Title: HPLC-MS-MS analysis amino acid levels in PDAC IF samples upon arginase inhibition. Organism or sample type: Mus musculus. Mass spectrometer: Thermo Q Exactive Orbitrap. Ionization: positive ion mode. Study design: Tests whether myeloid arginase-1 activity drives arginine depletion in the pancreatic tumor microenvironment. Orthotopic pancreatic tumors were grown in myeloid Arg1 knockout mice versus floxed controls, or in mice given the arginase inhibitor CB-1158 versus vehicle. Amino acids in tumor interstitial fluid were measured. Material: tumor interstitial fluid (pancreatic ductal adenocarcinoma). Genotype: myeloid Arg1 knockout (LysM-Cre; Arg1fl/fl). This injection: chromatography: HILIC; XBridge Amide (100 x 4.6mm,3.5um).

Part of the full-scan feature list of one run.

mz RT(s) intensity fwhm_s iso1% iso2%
316.920 555 5.3e7 10 6 21
104.992 555 1.2e7 4 - -
64.016 555 1.2e7 6 - -
496.899 555 5.5e6 7 9 9
160.901 555 2.6e6 10 - -
218.943 557 8.3e7 11 4 14
398.922 557 1.8e7 10 8 20
300.946 558 6.2e7 11 6 14
480.926 558 9.5e6 10 10 23
286.930 558 1.3e6 11 9 15
120.966 559 5.4e7 18 2 7
64.016 559 2.9e7 6 - -
150.977 559 1.7e6 14 - -
202.969 561 9.2e7 23 4 7
382.949 561 2.9e7 10 8 14
464.951 561 1.7e7 10 10 13
161.993 561 1.6e6 16 - -
284.972 562 1.1e8 23 7 7
64.016 562 4.9e7 6 - -
105.042 562 2.2e7 8 - -
367.978 562 3.7e6 25 - -
368.972 562 2.6e6 25 - -
270.956 562 2.5e6 18 8 8
450.975 562 1.5e6 28 - -
64.016 565 5.3e7 6 - -
104.992 568 1.9e8 11 2 -
64.016 568 6.3e7 6 - -
366.974 568 4.3e7 28 - -
448.977 568 2.5e7 27 11 -
90.977 568 1.2e6 55 - -
64.016 571 6.1e7 6 - -
105.042 572 3.2e7 10 - -
254.982 572 5.4e6 45 6 -
271.002 572 3.0e6 47 7 -
269.013 572 1.5e6 13 - -
351.001 574 1.0e8 45 9 2
64.016 574 7.0e7 7 2 -
433.004 574 6.1e7 44 11 -
83.060 574 3.2e6 9 - -
147.022 574 1.8e6 55 - -
336.985 574 1.7e6 45 - -
418.988 574 1.2e6 39 12 -
217.005 574 1.1e6 49 - -
186.995 575 2.8e8 51 4 1
172.979 575 1.8e6 48 - -
299.008 575 1.5e6 45 10 -
268.998 576 2.5e8 47 7 -
135.003 576 4.0e6 41 - -
104.988 578 1.5e6 16 - -
104.992 580 2.1e8 11 2 -
64.016 580 6.9e7 6 - -
105.042 580 3.2e7 14 4 -
187.004 580 1.9e6 44 - -
186.988 580 1.8e6 28 - -
146.019 582 4.3e7 53 - -
228.022 582 3.0e6 49 - -
165.013 582 2.8e6 53 6 -
268.986 582 2.0e6 44 - -
435.008 582 1.7e6 42 - -
64.016 583 6.7e7 13 - -
79.990 585 4.7e6 24 - -
187.002 586 1.4e6 32 - -
64.016 589 5.8e7 11 - -
244.954 589 2.0e6 52 - -
104.992 593 2.0e8 10 - -
104.992 604 1.9e8 14 - -
64.016 604 5.4e7 16 - -
105.042 604 2.6e7 16 - -
135.003 604 3.8e6 17 - -
187.004 604 1.4e6 13 - -
62.982 604 1.1e6 6 - -
226.987 606 8.4e6 41 - -
292.959 606 6.9e6 42 6 -
374.962 606 3.7e6 38 7 2
132.102 606 3.4e6 23 - -
456.965 606 1.4e6 45 15 -
104.996 607 1.1e6 28 - -
62.982 610 1.3e6 9 - -
64.016 612 3.8e7 6 - -
64.016 614 3.7e7 9 - -
128.953 614 1.3e7 31 - -
242.961 614 1.9e6 22 - -
308.933 614 1.7e6 24 6 6
164.930 614 1.4e6 30 - -
289.975 614 1.2e6 23 - -
79.990 616 2.6e6 26 - -
207.972 616 2.6e6 24 2 -
142.948 616 1.2e6 37 - -
185.990 617 4.3e6 29 - -
83.060 619 4.0e6 48 - -
144.927 619 3.6e6 22 - -
126.102 620 1.3e6 12 7 -
118.086 622 2.2e6 9 - -
164.008 623 4.5e6 28 - -
112.087 625 1.2e7 12 6 -
203.223 625 2.5e6 27 10 -
201.964 625 1.1e6 29 - -
228.037 630 1.2e6 22 5 -
142.026 632 1.2e7 47 2 1
104.107 632 2.6e6 68 - -
